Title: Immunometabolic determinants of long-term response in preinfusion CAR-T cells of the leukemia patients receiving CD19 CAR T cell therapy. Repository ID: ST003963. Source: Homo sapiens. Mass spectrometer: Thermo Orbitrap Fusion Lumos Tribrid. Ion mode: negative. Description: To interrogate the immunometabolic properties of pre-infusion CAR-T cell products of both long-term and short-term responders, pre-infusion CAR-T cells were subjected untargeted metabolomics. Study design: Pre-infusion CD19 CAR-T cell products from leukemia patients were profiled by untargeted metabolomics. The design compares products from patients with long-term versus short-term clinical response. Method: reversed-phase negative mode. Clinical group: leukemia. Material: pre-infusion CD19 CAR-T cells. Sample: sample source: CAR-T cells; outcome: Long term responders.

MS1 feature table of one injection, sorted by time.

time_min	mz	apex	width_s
1.45	163.8979	6.5e4	18
1.45	307.8565	5.7e4	6
1.46	421.9463	3.1e5	3
1.46	202.0996	1.9e5	5
1.46	202.1056	1.1e5	5
1.46	489.9339	7.2e4	3
1.46	119.9078	6.6e4	18
1.46	483.8710	6.0e4	2
1.46	414.9239	5.1e4	3
1.46	479.9053	5.1e4	3
1.47	442.9880	2.7e5	3
1.47	112.9993	2.6e5	6
1.47	421.0062	2.4e5	4
1.47	202.0612	2.2e5	13
1.47	126.9051	2.0e5	12
1.47	669.0477	1.6e5	3
1.47	275.0888	1.6e5	4
1.47	202.4750	1.3e5	3
1.47	411.9174	1.2e5	4
1.47	462.9472	1.1e5	3
1.47	412.9248	8.8e4	4
1.47	447.8940	7.9e4	4
1.47	373.0293	7.8e4	4
1.47	357.0346	7.4e4	4
1.47	280.0230	7.1e4	4
1.47	464.9702	6.2e4	3
1.47	355.0191	6.2e4	4
1.47	444.9365	5.9e4	3
1.47	449.8912	4.7e4	3
1.47	385.0294	4.6e4	3
1.48	202.0580	2.7e5	6
1.48	501.0703	2.0e5	3
1.48	118.9270	1.7e5	9
1.48	412.9986	1.5e5	4
1.48	402.9696	1.5e5	4
1.48	132.9236	1.1e5	10
1.48	216.8539	1.0e5	53
1.48	413.0246	8.5e4	3
1.48	202.0411	8.0e4	11
1.48	435.0064	7.8e4	3
